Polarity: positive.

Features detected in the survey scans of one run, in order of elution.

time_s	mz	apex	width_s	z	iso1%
1019	527.427	5.6e0	3	-	-
1019	193.159	3.6e1	3	-	-
1019	339.008	3.3e1	4	-	-
1019	540.548	2.1e1	7	-	-
1019	690.681	1.7e1	4	-	-
1019	136.026	1.3e1	4	-	-
1019	585.498	1.3e1	4	-	-
1019	488.368	1.1e1	5	-	-
1019	112.117	8.5e0	7	-	-
1020	374.306	3.1e1	4	-	-
1020	211.174	2.7e1	4	-	-
1020	249.172	2.4e1	5	-	-
1020	191.148	1.5e1	3	-	-
1020	531.462	1.4e1	4	-	-
1020	425.220	8.1e0	8	-	-
1020	407.335	3.5e1	5	-	-
1020	341.676	2.9e1	4	-	-
1020	679.698	1.6e1	4	-	-
1021	103.955	1.8e1	5	-	-
1021	558.501	9.0e0	4	-	-
1021	569.587	8.1e0	4	-	-
1021	105.955	7.8e0	3	-	-
1021	575.401	1.6e1	3	-	-
1021	102.073	1.1e1	8	-	-
1022	722.595	9.6e0	4	-	-
1022	443.330	2.5e1	11	-	-
1022	603.567	2.2e1	4	-	-
1023	590.553	3.4e1	7	-	-
1023	534.496	1.8e1	3	-	-
1023	704.694	1.7e1	4	-	-
1023	599.522	1.5e1	4	-	-
1023	393.306	2.3e1	5	-	-
1023	690.657	2.2e1	4	-	-
1023	666.685	1.9e1	4	-	-
1023	136.022	1.7e1	6	-	-
1023	532.484	1.4e1	6	-	-
1023	696.688	9.1e0	5	-	-
1024	550.535	3.9e1	8	-	-
1024	604.570	2.8e1	6	-	-
1024	510.507	2.6e1	7	-	-
1024	591.571	2.6e1	6	-	-
1024	494.468	1.6e1	10	-	-
1024	112.020	8.1e0	8	-	-
1024	443.338	3.1e1	4	-	-
1024	635.623	2.5e1	4	-	-
1024	563.524	2.2e1	4	-	-
1024	215.126	2.0e1	6	-	-
1024	600.536	1.9e1	4	-	-
1024	541.548	1.6e1	4	-	-
1025	576.545	4.0e1	4	-	-
1025	568.576	3.8e1	8	-	-
1025	664.670	3.6e1	9	-	-
1025	674.630	2.8e1	5	-	-
1025	570.475	2.4e1	7	-	-
1025	586.517	1.9e1	4	-	-
1025	112.087	1.5e1	12	-	-
1025	573.518	1.3e1	5	-	-
1025	506.459	1.3e1	3	-	-
1025	592.582	4.1e1	3	-	-
1025	658.623	2.5e1	7	-	-
1025	641.557	1.3e1	5	-	-
1025	274.173	1.1e1	4	-	-
1026	648.634	2.9e1	8	-	-
1026	638.663	2.7e1	3	-	-
1026	265.962	2.4e1	5	-	-
1026	707.481	1.8e1	5	-	-
1026	611.616	1.8e1	5	-	-
1026	538.530	3.9e1	6	-	-
1026	690.689	2.5e1	4	-	-
1026	158.963	1.8e1	8	-	-
1026	705.714	1.0e1	3	-	-
1027	393.296	2.0e1	5	-	-
1027	619.599	1.9e1	4	-	-
1027	640.555	1.4e1	3	-	-
1027	130.161	6.1e0	4	-	-
1027	600.548	3.0e1	3	-	-
1027	621.603	2.9e1	3	-	-
1027	680.699	2.3e1	6	-	-
1027	355.283	2.1e1	6	-	-
1027	627.547	1.8e1	4	-	-
1027	691.690	1.8e1	5	-	-
1027	559.506	1.4e1	4	-	-
1027	504.443	1.1e1	6	-	-
1027	715.198	9.1e0	4	-	-
1028	567.560	3.0e1	5	-	-
1028	610.628	3.1e1	4	-	-
1028	644.612	2.4e1	4	-	-
1028	124.087	1.9e1	3	-	-
1028	619.587	1.8e1	6	-	-
1028	149.937	1.4e1	6	-	-
1028	468.439	6.1e0	3	-	-
1029	660.643	3.7e1	6	-	-
1029	577.534	2.5e1	4	-	-
1029	574.527	2.5e1	2	-	-
1029	635.635	2.3e1	4	-	-
1029	602.532	2.1e1	5	-	-
1029	508.491	1.9e1	5	-	-
1029	215.131	1.8e1	5	-	-
1029	438.375	1.4e1	5	-	-
1029	170.101	1.1e1	8	-	-
1029	105.955	1.1e1	17	-	-
1029	467.423	7.1e0	3	-	-
1029	604.587	4.0e1	6	-	-
1029	646.628	3.0e1	6	-	-
1029	112.090	2.4e1	5	-	-
1029	539.545	2.4e1	8	-	-
1030	549.513	2.5e1	5	-	-
1030	103.960	2.5e1	12	-	-
1030	678.681	2.3e1	5	-	-
1030	710.519	1.9e1	6	-	-
1030	546.501	1.9e1	5	-	-
1030	619.445	1.7e1	8	-	-
1030	718.732	1.7e1	8	-	-
1030	149.024	1.0e1	4	-	-
1030	146.984	4.2e1	9	-	-
1030	441.302	3.8e1	10	-	-
1030	690.657	1.8e1	4	-	-
1030	259.153	1.8e1	9	-	-
1030	470.470	1.0e1	5	-	-
1031	419.316	3.2e1	6	-	-
1031	535.510	1.9e1	5	-	-
1031	444.341	1.5e1	5	-	-
1031	157.088	9.1e0	5	-	-
1031	648.644	3.4e1	5	-	-
1031	540.547	3.2e1	3	-	-
1031	698.227	3.0e1	3	-	-
1031	591.562	2.8e1	4	-	-
1031	534.512	2.3e1	6	-	-
1031	617.581	2.0e1	7	-	-
1031	250.180	1.9e1	4	-	-
1031	628.587	1.9e1	9	-	-
1031	686.652	1.8e1	4	-	-
1031	136.023	1.2e1	6	-	-
1032	618.593	3.8e1	10	-	-
1032	646.616	3.7e1	5	-	-
1032	550.520	3.7e1	5	-	-
1032	568.588	3.5e1	6	-	-
1032	652.662	3.2e1	8	-	-
1032	638.651	3.1e1	4	-	-
1032	660.652	3.0e1	4	-	-
1032	747.536	2.2e1	3	-	-
1032	526.435	2.2e1	5	-	-
1032	511.493	1.3e1	5	-	-
1032	457.325	9.1e0	6	-	-
1032	500.525	9.1e0	5	-	-
1032	590.558	3.8e1	23	-	-
1032	602.561	3.2e1	11	-	-
1032	595.601	3.0e1	7	-	-
1032	482.418	2.9e1	4	-	-
1032	574.520	2.7e1	4	-	-
1032	615.574	1.2e1	4	-	-
1033	567.556	3.2e1	4	-	-
1033	572.506	1.8e1	2	-	-
1033	682.610	1.4e1	4	-	-
1033	525.512	1.4e1	4	-	-
1033	698.213	4.2e1	5	-	-
1033	581.583	3.0e1	4	-	-
1033	226.956	2.8e1	6	-	-
1033	184.987	7.1e0	7	-	-
1034	355.285	4.1e1	7	-	-
1034	699.234	3.1e1	4	-	-
1034	674.646	2.9e1	5	-	-
1034	406.323	2.3e1	6	-	-
1034	612.653	2.1e1	5	-	-
1034	111.024	1.4e1	4	-	-
1034	378.340	1.1e1	4	-	-
1035	550.534	3.5e1	3	-	-
1035	158.968	2.7e1	20	-	-
1035	686.214	1.9e1	5	-	-
1035	528.543	1.4e1	3	-	-
1035	684.197	3.3e1	6	-	-
1035	129.990	2.4e1	23	-	-
1035	633.586	1.8e1	4	-	-
1035	532.482	1.5e1	6	-	-
1035	498.506	1.4e1	3	-	-
1035	726.702	1.3e1	4	-	-
1035	776.751	6.1e0	5	-	-
1036	604.568	4.1e1	6	-	-
1036	596.612	3.7e1	3	-	-
1036	487.361	3.5e1	5	-	-
1036	618.586	3.4e1	5	-	-
1036	589.549	2.3e1	12	-	-
1036	575.410	2.2e1	5	-	-
1036	520.478	1.6e1	4	-	-
1036	391.281	1.4e1	4	-	-
1036	173.079	1.3e1	10	-	-
1036	365.892	1.1e1	9	-	-
1037	273.166	4.2e1	5	-	-
1037	692.703	2.7e1	4	-	-
1037	229.141	2.2e1	6	-	-
1037	559.503	1.9e1	6	-	-
1037	492.452	1.5e1	8	-	-
1037	519.460	1.2e1	4	-	-
1037	542.562	1.0e1	4	-	-
1037	568.574	4.1e1	6	1	47
1037	650.657	3.7e1	4	-	-
1037	265.963	3.2e1	7	-	-
1037	562.540	2.9e1	4	-	-
1037	575.534	2.4e1	6	-	-
1038	674.662	2.9e1	3	-	-
1038	551.525	2.6e1	5	-	-
1038	406.332	1.7e1	3	-	-
1038	699.228	1.4e1	3	-	-
1038	648.629	3.9e1	4	-	-
1038	610.636	3.7e1	5	-	-
1038	690.662	3.3e1	5	-	-
1038	304.973	1.2e1	5	-	-
1039	729.664	7.1e0	4	-	-
1039	650.648	3.7e1	8	-	-
1039	624.641	2.7e1	6	-	-
1039	630.581	2.7e1	3	-	-
1039	522.498	2.6e1	9	-	-
1039	688.665	2.5e1	11	-	-
1039	678.670	2.4e1	4	-	-
1039	589.535	2.4e1	6	-	-
1040	639.664	1.3e1	3	-	-
1040	616.569	3.2e1	10	-	-
1040	635.630	2.4e1	4	-	-
1040	603.560	2.2e1	5	-	-
1040	718.714	1.6e1	7	-	-
1040	629.579	1.6e1	8	-	-
1040	149.024	7.3e0	6	-	-
1041	593.578	2.5e1	3	-	-
1041	421.334	1.6e1	4	-	-
1041	518.480	1.5e1	6	-	-
1041	609.503	1.4e1	3	-	-
1041	182.194	3.5e1	12	-	-
1041	510.508	1.8e1	5	-	-
1041	331.206	1.3e1	3	-	-
1041	559.489	1.3e1	3	-	-
1041	641.653	1.0e1	4	-	-
1041	653.693	1.0e1	3	-	-
1041	776.793	9.1e0	6	-	-
1042	636.636	4.2e1	9	-	-
1042	633.608	2.5e1	5	-	-
1042	615.568	1.5e1	4	-	-
1043	554.561	3.6e1	13	-	-
1043	602.555	2.7e1	10	-	-
1043	443.342	3.0e1	5	1	35
1043	649.652	1.8e1	5	-	-
1043	756.736	1.3e1	3	-	-
1043	514.521	1.0e1	3	-	-
1044	146.985	3.6e1	4	-	-
1044	564.545	3.5e1	8	-	-
1044	265.968	3.4e1	7	-	-
1044	593.564	3.4e1	4	-	-
1044	563.524	2.7e1	6	-	-
1044	598.506	1.8e1	4	-	-
1044	147.934	1.2e1	7	-	-
1044	430.926	9.1e0	5	-	-
1044	182.971	9.1e0	4	-	-
1044	581.571	3.1e1	5	-	-
1044	584.587	2.8e1	5	-	-
1044	577.543	2.7e1	4	-	-
1044	692.688	2.6e1	3	-	-
1044	524.527	2.4e1	6	-	-
1045	632.603	3.8e1	5	-	-
1045	591.556	2.5e1	4	-	-
1045	621.444	2.0e1	9	-	-
1045	583.610	1.9e1	7	-	-
1045	575.534	1.8e1	4	-	-
1045	650.651	3.6e1	6	-	-
1045	537.516	2.1e1	6	-	-
1045	688.676	2.1e1	4	-	-
1045	684.629	1.9e1	2	-	-
1045	595.605	1.8e1	4	-	-
1046	646.635	3.8e1	3	-	-
1046	215.126	2.8e1	19	-	-
1046	637.643	2.5e1	5	-	-
1046	510.491	2.4e1	3	-	-
1046	621.617	2.4e1	7	-	-
1046	642.608	2.2e1	8	-	-
1046	545.475	1.5e1	5	-	-
1046	528.544	1.3e1	9	-	-
1046	170.104	1.1e1	7	-	-
1046	632.614	4.3e1	12	-	-
1046	273.169	3.9e1	6	-	-
1046	588.546	3.0e1	11	-	-
1046	647.630	1.8e1	9	-	-
1046	558.490	1.4e1	4	-	-
1046	234.969	9.1e0	6	-	-
1047	596.617	3.6e1	4	-	-
1047	582.598	3.5e1	3	-	-
1047	539.518	1.9e1	4	-	-
1047	547.502	1.3e1	5	-	-
1047	576.541	4.3e1	6	-	-
1047	536.518	3.1e1	6	-	-
1047	666.683	2.3e1	5	-	-
1047	628.566	2.2e1	8	-	-
1047	496.480	2.1e1	4	-	-
1047	406.338	1.8e1	5	-	-
1047	304.972	1.6e1	8	-	-
1047	698.656	1.5e1	4	-	-
1047	492.445	1.2e1	7	-	-
1047	507.472	1.2e1	4	-	-
1048	630.598	3.3e1	6	-	-
1048	713.662	9.1e0	4	-	-
1048	585.509	2.1e1	3	-	-
1048	512.522	1.6e1	5	-	-
1048	653.679	1.6e1	6	-	-
1048	182.961	9.1e0	4	-	-
1049	538.528	3.3e1	8	-	-
1049	658.617	2.9e1	3	-	-
1049	443.329	2.9e1	5	-	-
1049	595.585	2.7e1	6	-	-
1049	533.473	1.8e1	5	-	-
1049	573.516	1.6e1	6	-	-
1049	704.720	1.6e1	5	-	-
1049	149.020	6.1e0	4	-	-
1049	149.935	1.7e1	9	-	-
1049	629.574	1.4e1	4	-	-
1050	662.651	4.1e1	5	-	-
1050	554.569	3.3e1	13	-	-
1050	577.552	2.9e1	5	-	-
1050	574.524	2.8e1	4	-	-
1050	601.530	2.0e1	6	-	-
1050	229.139	1.8e1	7	-	-
1050	393.294	1.1e1	5	-	-
1050	449.360	9.1e0	4	-	-
1050	183.193	6.1e0	5	-	-
1050	636.639	4.0e1	3	-	-
1050	602.569	3.6e1	5	-	-
1050	664.663	3.4e1	5	-	-
1050	536.507	2.9e1	5	-	-
1050	574.537	2.5e1	5	-	-
1050	688.660	2.5e1	3	-	-
1050	690.669	2.3e1	4	-	-
1050	691.661	1.5e1	3	-	-
1050	136.021	1.0e1	4	-	-
1050	481.456	8.2e0	4	-	-
1051	566.567	3.5e1	5	-	-
1051	514.532	1.3e1	4	-	-
1051	105.960	1.3e1	5	-	-
1051	250.181	1.0e1	5	-	-
1051	182.192	3.6e1	6	-	-
1051	510.489	2.6e1	4	-	-
1051	563.525	2.1e1	4	-	-
1051	561.504	1.9e1	6	-	-
1051	494.473	1.4e1	6	-	-
1052	610.627	3.6e1	4	-	-
1052	616.581	3.4e1	13	-	-
1052	593.577	2.9e1	2	-	-
1052	570.496	2.2e1	7	-	-
1052	551.527	2.1e1	5	-	-
1052	317.182	5.1e0	4	-	-
1052	217.105	2.9e1	6	-	-
1052	585.498	1.8e1	4	-	-
1052	495.472	1.2e1	7	-	-
1052	362.935	1.0e1	4	-	-
1052	111.017	9.1e0	4	-	-
1053	648.647	3.7e1	13	-	-
1053	582.597	3.5e1	3	-	-
1053	538.536	3.3e1	7	-	-
1053	112.113	9.6e0	6	-	-
1053	576.531	3.8e1	3	-	-
1053	531.378	1.3e1	5	-	-
1054	590.551	3.4e1	4	-	-
1054	535.494	1.9e1	9	-	-
1054	488.410	9.1e0	4	-	-
1054	487.363	2.7e1	3	-	-
1054	548.513	2.3e1	3	-	-
1054	644.615	2.2e1	4	-	-
1054	326.886	1.8e1	3	-	-
1054	535.504	1.6e1	5	-	-
1054	699.633	1.3e1	7	-	-
1055	562.534	3.7e1	10	-	-
1055	413.273	3.0e1	6	-	-
1055	112.088	2.4e1	6	-	-
1055	102.091	1.8e1	6	-	-
1055	547.484	1.5e1	4	-	-
1055	530.844	2.6e1	10	-	-
1055	600.531	2.1e1	3	-	-
1055	531.459	1.4e1	9	-	-
1057	145.988	2.6e1	6	-	-
1057	628.553	2.4e1	3	-	-
1057	599.529	2.2e1	6	-	-
1057	626.607	2.2e1	4	-	-
1057	585.518	1.7e1	4	-	-
1057	197.974	1.4e1	4	-	-
1057	478.436	1.3e1	4	-	-
1057	773.796	1.0e1	3	-	-
1057	724.675	1.6e1	5	-	-
1057	730.698	1.5e1	3	-	-
1058	636.640	4.0e1	7	-	-
1058	522.497	2.2e1	5	-	-
1058	605.891	2.2e1	6	-	-
1058	741.875	2.0e1	5	-	-
1058	494.466	1.2e1	4	-	-
1058	556.574	1.2e1	3	-	-
1058	190.983	1.1e1	5	-	-
1058	689.667	1.8e1	4	-	-
1058	462.855	1.5e1	5	-	-
1059	217.107	3.2e1	5	-	-
1059	536.518	2.8e1	7	-	-
1059	688.655	2.4e1	4	-	-
1059	630.756	1.7e1	8	-	-
1059	510.496	1.5e1	3	-	-
1059	567.564	2.8e1	4	-	-
1059	601.537	2.6e1	4	-	-
1059	770.868	2.5e1	5	-	-
